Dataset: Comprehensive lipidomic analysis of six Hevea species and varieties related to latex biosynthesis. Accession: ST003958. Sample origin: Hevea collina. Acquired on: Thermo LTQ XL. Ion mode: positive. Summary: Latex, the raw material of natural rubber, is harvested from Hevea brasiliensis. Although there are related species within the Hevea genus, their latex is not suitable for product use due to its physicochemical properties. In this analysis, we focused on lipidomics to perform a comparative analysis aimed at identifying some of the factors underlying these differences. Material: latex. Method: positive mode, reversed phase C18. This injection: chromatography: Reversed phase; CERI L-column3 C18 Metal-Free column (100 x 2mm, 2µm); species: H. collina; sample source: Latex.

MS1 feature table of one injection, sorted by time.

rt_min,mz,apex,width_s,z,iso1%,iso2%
29.21,1519.9,1.6e4,16,-,-,-
29.21,1421.4,1.5e4,16,-,-,-
29.21,1080.3,1.2e4,236,-,-,-
29.21,1393.2,1.1e4,16,-,-,-
29.21,1047.9,9.4e3,28,1,71,-
29.27,1457.9,2.5e4,16,1,82,-
29.27,1557.4,2.5e4,12,-,-,-
29.27,1458.4,1.8e4,12,1,103,-
29.27,1559.4,1.6e4,24,-,-,-
29.27,1556.4,1.5e4,12,-,-,-
29.27,371.1,1.2e4,97,-,-,-
29.27,1074.9,1.2e4,12,-,-,-
29.27,1073.9,9.7e3,16,-,-,-
29.34,684.6,3.7e4,81,-,-,-
29.34,1594.0,2.2e4,12,-,-,-
29.34,1495.9,1.8e4,16,-,-,-
29.34,1496.4,1.6e4,12,1,74,-
29.34,663.5,1.6e4,243,-,-,-
29.34,1593.5,1.5e4,12,1,125,-
29.34,1531.4,1.2e4,24,1,139,-
29.34,1597.0,9.2e3,36,-,-,-
29.41,1431.3,3.0e4,12,1,105,-
29.41,1569.4,1.8e4,16,1,121,-
29.41,1531.9,1.6e4,16,1,132,-
29.41,1470.4,1.3e4,20,-,-,-
29.47,1034.9,1.4e5,16,1,71,28
29.47,1063.0,4.8e4,16,1,72,-
29.47,1569.9,1.8e4,16,-,-,-
29.47,1169.1,1.3e4,16,-,-,-
29.54,728.7,2.3e4,92,1,60,-
29.54,792.2,2.1e4,205,-,-,-
29.54,1102.0,1.2e4,20,-,-,-
29.54,1101.0,1.0e4,32,-,-,-
29.68,1004.3,2.3e4,105,-,-,-
29.74,1499.3,2.5e4,16,1,102,-
29.95,1249.2,1.1e4,28,1,86,-
30.08,1568.4,1.9e4,24,-,-,-
30.15,1005.3,9.8e3,205,-,-,-
30.22,977.7,5.5e4,20,1,50,-
30.22,1003.3,4.7e4,105,-,-,-
30.22,963.7,4.3e4,16,1,64,-
30.22,791.2,4.2e4,244,-,-,-
30.22,883.3,3.7e4,232,1,66,16
30.22,699.6,3.4e4,24,-,-,-
30.22,715.2,3.1e4,236,-,-,-
30.22,1259.6,2.7e4,16,-,-,-
30.22,1010.5,2.6e4,116,1,76,25
30.22,697.2,2.3e4,185,-,-,-
30.22,980.8,2.1e4,24,-,-,-
30.22,1079.3,2.0e4,45,-,-,-
30.22,762.3,2.0e4,133,1,27,-
30.22,808.2,1.9e4,45,-,-,-
30.22,497.2,1.8e4,188,1,32,-
30.22,1258.6,1.8e4,297,-,-,-
30.22,927.2,1.6e4,212,1,69,-
30.22,595.2,1.6e4,209,-,-,-
30.22,281.1,1.2e4,24,-,-,-
30.22,1106.7,1.2e4,20,-,-,-
30.22,975.3,1.1e4,28,1,73,-
30.22,519.1,1.1e4,24,-,-,-
30.22,746.3,1.0e4,32,-,-,-
31.02,573.9,9.8e3,10,-,-,-
31.02,519.2,9.2e3,21,1,38,-
31.07,468.8,3.7e4,9,-,-,-
31.07,513.8,1.7e4,8,-,-,-
31.07,408.8,1.6e4,8,-,-,-
31.21,519.2,9.6e3,20,-,-,-
31.27,663.5,1.0e4,10,1,57,-
31.29,481.9,1.0e4,11,-,-,-
31.31,468.8,4.5e4,10,-,-,-
31.31,330.8,9.8e3,8,-,-,-
31.55,408.8,7.1e4,10,-,-,-
31.55,363.8,2.8e4,10,-,-,-
31.55,330.9,9.6e3,11,-,-,-
